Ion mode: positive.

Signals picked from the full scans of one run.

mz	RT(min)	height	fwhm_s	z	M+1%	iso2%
578.872	4.13	1.0e5	2	-	-	-
581.179	4.13	1.0e5	2	2	65	-
581.347	4.13	9.9e4	2	3	66	-
700.833	4.14	2.1e5	2	1	72	-
699.840	4.14	2.0e5	2	-	-	-
701.032	4.14	2.0e5	2	-	-	-
700.043	4.14	1.8e5	2	-	-	-
700.629	4.14	1.6e5	2	1	69	-
584.192	4.14	1.5e5	3	2	42	-
585.025	4.14	1.2e5	3	-	-	-
586.041	4.14	1.2e5	2	2	96	-
588.682	4.14	1.2e5	2	1	56	-
709.047	4.14	1.1e5	2	-	-	-
583.540	4.14	1.1e5	2	-	-	-
710.040	4.14	1.0e5	2	1	61	-
586.390	4.14	1.0e5	2	-	-	-
699.640	4.14	9.6e4	2	-	-	-
584.023	4.14	9.5e4	3	-	-	-
588.522	4.14	9.5e4	2	3	103	-
696.432	4.14	9.5e4	2	-	-	-
590.869	4.14	9.3e4	2	-	-	-
594.366	4.14	2.5e5	2	3	62	-
595.198	4.14	2.4e5	2	1	52	-
709.636	4.14	2.2e5	2	1	61	-
594.205	4.14	2.1e5	2	3	106	-
593.547	4.14	2.0e5	2	-	-	-
709.840	4.14	1.9e5	2	-	-	-
708.647	4.14	1.8e5	2	-	-	-
586.866	4.14	1.8e5	2	3	121	-
591.363	4.14	1.7e5	3	3	85	-
708.846	4.14	1.7e5	2	-	-	-
587.858	4.14	1.6e5	3	3	74	-
718.640	4.14	1.6e5	3	1	62	-
709.436	4.14	1.5e5	2	1	68	-
590.698	4.14	1.4e5	2	-	-	-
591.529	4.14	1.4e5	2	-	-	-
595.543	4.14	1.3e5	1	-	-	-
710.832	4.14	1.2e5	2	-	-	-
582.355	4.14	1.0e5	7	-	-	-
717.851	4.14	9.9e4	2	-	-	-
718.842	4.14	9.8e4	2	-	-	-
602.366	4.14	9.8e4	2	3	162	-
591.045	4.14	9.2e4	3	1	46	-
700.241	4.14	9.2e4	2	-	-	-
601.711	4.15	2.5e5	2	-	-	-
601.873	4.15	1.9e5	2	-	-	-
602.536	4.15	1.7e5	2	1	46	-
717.450	4.15	1.7e5	2	-	-	-
718.444	4.15	1.6e5	2	-	-	-
221.138	4.15	1.5e5	8	-	-	-
717.654	4.15	1.5e5	2	-	-	-
598.865	4.15	1.4e5	3	3	65	-
599.695	4.15	1.3e5	2	-	-	-
608.222	4.15	1.3e5	2	3	93	-
602.049	4.15	1.2e5	2	1	55	-
718.241	4.15	1.2e5	2	1	64	-
598.050	4.15	1.2e5	2	-	-	-
243.152	4.15	1.2e5	8	-	-	-
719.438	4.15	1.1e5	2	-	-	-
609.380	4.15	1.1e5	2	-	-	-
600.880	4.15	1.1e5	2	3	77	-
606.369	4.15	9.6e4	1	-	-	-
592.191	4.15	9.5e4	2	3	105	-
727.247	4.15	1.6e5	2	-	-	-
726.452	4.15	1.6e5	3	-	-	-
726.255	4.15	1.5e5	2	-	-	-
609.872	4.15	1.5e5	2	3	65	-
606.203	4.15	1.4e5	2	-	-	-
609.705	4.15	1.4e5	2	2	67	-
727.445	4.15	1.4e5	2	1	63	-
736.454	4.15	1.3e5	3	-	-	-
736.249	4.15	1.3e5	3	1	65	-
727.050	4.15	1.2e5	2	-	-	-
598.693	4.15	1.1e5	2	3	117	-
608.055	4.15	1.1e5	2	3	87	-
728.240	4.15	1.1e5	2	-	-	-
605.553	4.15	9.9e4	2	-	-	-
613.542	4.15	9.7e4	2	-	-	-
609.042	4.16	2.4e5	3	-	-	-
616.383	4.16	1.9e5	2	3	81	-
616.215	4.16	1.7e5	2	3	112	-
736.055	4.16	1.6e5	2	-	-	-
615.562	4.16	1.5e5	2	2	53	-
623.884	4.16	1.5e5	2	3	58	-
608.877	4.16	1.4e5	3	3	143	-
735.062	4.16	1.3e5	2	-	-	-
612.716	4.16	1.3e5	1	3	65	-
615.725	4.16	1.3e5	2	3	64	-
624.064	4.16	1.3e5	2	1	35	-
610.699	4.16	1.2e5	2	1	63	-
177.112	4.16	1.2e5	8	-	-	-
620.063	4.16	1.0e5	2	2	51	-
608.702	4.16	9.8e4	3	-	-	-
737.047	4.16	9.4e4	2	-	-	-
623.719	4.16	2.6e5	2	-	-	-
617.210	4.16	1.8e5	2	2	39	-
623.063	4.16	1.6e5	2	2	95	-
624.714	4.16	1.5e5	2	2	53	-
744.855	4.16	1.4e5	2	1	57	-
745.058	4.16	1.4e5	2	1	61	-
